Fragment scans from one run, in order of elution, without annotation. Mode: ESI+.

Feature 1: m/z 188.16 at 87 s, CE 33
      m/z INTENSITY
   171.01         3
   170.00       100

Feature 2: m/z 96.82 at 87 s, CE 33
      m/z INTENSITY
    96.88       100
    68.98         1

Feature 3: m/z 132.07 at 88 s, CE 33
      m/z INTENSITY
   131.98         3
    85.95       100

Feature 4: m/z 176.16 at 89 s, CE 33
      m/z INTENSITY
   159.00         3
   158.07         3
   130.03       100

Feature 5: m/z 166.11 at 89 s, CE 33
      m/z INTENSITY
   148.88       100
   148.01         8
   147.00         5
   137.96         2
   134.94         3
   133.94         8
   132.92        18
   132.25         2
   123.11         4
   120.06         3
   118.99         2
   107.94         2
   107.04         3

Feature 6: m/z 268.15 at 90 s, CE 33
      m/z INTENSITY
   150.06         5
   135.83       100

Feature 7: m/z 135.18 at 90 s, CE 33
      m/z INTENSITY
   134.98         4
    89.07       100

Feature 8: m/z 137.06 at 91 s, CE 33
      m/z INTENSITY
    91.01         2
    90.00       100
    89.02        27

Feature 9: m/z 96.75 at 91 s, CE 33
      m/z INTENSITY
    97.01       100
    54.90         5

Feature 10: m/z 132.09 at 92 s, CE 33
      m/z INTENSITY
   132.07         4
    85.94       100

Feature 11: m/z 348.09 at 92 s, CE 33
      m/z INTENSITY
   331.14         3
   330.08        32
   268.13         5
   137.06         5
   135.92       100
   118.96         5

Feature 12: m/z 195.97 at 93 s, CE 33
      m/z INTENSITY
   181.65         5
   178.99         3
   177.95         5
   177.09         5
   163.86       100

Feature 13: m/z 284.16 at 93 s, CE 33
      m/z INTENSITY
   152.03       100

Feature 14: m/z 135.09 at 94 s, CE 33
      m/z INTENSITY
   134.97         7
    88.97       100

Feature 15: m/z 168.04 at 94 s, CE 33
      m/z INTENSITY
   151.10       100
   150.17         8
   149.00         3
   139.95         2
   134.90         4
   121.98         3
   120.96         5

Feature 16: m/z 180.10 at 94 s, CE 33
      m/z INTENSITY
   162.94       100
   161.03         6
   148.01         4
   146.99         2
   145.03         2
   134.99         9
   133.98        42
   133.02        37
   131.97         8

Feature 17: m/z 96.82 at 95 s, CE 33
      m/z INTENSITY
    96.85       100
    79.00         1
    69.00         1
    67.00         1
    54.97         1

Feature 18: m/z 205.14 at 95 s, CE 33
      m/z INTENSITY
   195.91         3
   188.14         9
   187.06       100
   186.16        53
   174.08         3
   170.05        29
   168.88         7
   149.14        12

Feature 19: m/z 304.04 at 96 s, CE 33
      m/z INTENSITY
   286.96       100
   286.27        19
   285.26        31
   199.02        22
   111.02         2

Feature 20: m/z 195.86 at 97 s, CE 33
      m/z INTENSITY
   181.71         6
   179.06         3
   178.02         6
   177.03         6
   163.97       100
   163.21        18

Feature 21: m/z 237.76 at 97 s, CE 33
      m/z INTENSITY
   228.66         5
   226.23         4
   221.09         2
   219.38         4
   214.19        10
   213.14       100
   186.20         7
   185.19        47
   147.06        17
   146.05         2
   130.03         4
   129.04         4
    83.98         3
    71.94        27

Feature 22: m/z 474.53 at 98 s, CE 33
      m/z INTENSITY
   456.47         9
   439.38         5
   438.69         2
   376.38         2
   375.33        16
   357.41         2
   328.17        13
   263.25         9
   262.13       100
   245.24        12
   244.21        17
   227.15         4
   226.13        24
   213.16         7
   209.12         6
   185.07         3
   147.03        10

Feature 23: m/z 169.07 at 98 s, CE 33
      m/z INTENSITY
   151.90       100
   141.04         7
   122.88        27

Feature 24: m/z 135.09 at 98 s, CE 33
      m/z INTENSITY
   135.13        17
    88.99       100
    88.19         2

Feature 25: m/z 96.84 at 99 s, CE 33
      m/z INTENSITY
    96.87       100
    95.87        48

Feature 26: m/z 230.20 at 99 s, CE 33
      m/z INTENSITY
   213.16         9
   212.07       100

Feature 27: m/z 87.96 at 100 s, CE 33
      m/z INTENSITY
    87.94       100
    71.02         1

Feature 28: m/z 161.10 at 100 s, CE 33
      m/z INTENSITY
   160.99         8
   146.09         3
   145.10         2
   144.02       100
   143.06        10
   142.00         5
   133.02         4
   131.90        10
   129.97         7
   128.92         4
   117.97         3
   106.97        24
   106.16         5
    87.93        37
    86.84         4

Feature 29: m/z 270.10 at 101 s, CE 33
      m/z INTENSITY
   253.00       100
   251.18         3
    87.99         4

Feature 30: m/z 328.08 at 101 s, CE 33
      m/z INTENSITY
   310.89        26
   309.63         3
   292.85        40
   291.48         2
   148.92       100
   130.94        24

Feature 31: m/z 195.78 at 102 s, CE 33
      m/z INTENSITY
   181.89         4
   179.13         2
   178.06         5
   177.16         6
   163.86       100
   163.05        14
    89.00         2

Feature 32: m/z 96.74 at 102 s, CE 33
      m/z INTENSITY
    96.99       100
    68.93         1

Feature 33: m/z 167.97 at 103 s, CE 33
      m/z INTENSITY
   150.98       100
   150.01         5
   149.01         3
   140.02         2
   134.86         4
   122.07         2
   120.99         3

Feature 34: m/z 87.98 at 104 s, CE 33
      m/z INTENSITY
    87.93       100
    71.03         1

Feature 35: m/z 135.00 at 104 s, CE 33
      m/z INTENSITY
   135.00        21
   116.96         4
   107.02         2
    88.99       100

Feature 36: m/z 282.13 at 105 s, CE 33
      m/z INTENSITY
   265.08         2
   264.22         3
   246.82        40
   229.00       100
   211.13         5
   206.83         3
   162.84         9
   145.06         3
   135.89        15
    84.99         8

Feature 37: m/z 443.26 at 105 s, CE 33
      m/z INTENSITY
   282.35        14
   281.16       100
   162.97         2

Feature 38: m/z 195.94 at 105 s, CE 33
      m/z INTENSITY
   181.60         5
   179.08         4
   178.06         6
   177.06         7
   163.93       100
   163.06        13

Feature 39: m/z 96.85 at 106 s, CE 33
      m/z INTENSITY
    96.97       100
    69.06         1

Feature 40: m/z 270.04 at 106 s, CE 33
      m/z INTENSITY
   252.87       100

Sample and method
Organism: Nicotiana tabacum
Strain: White Burley
Material: leaf
Method: LC-MS positive ion mode, Thermo LTQ
Dataset: M-CMV infected Nicotiana tabacum
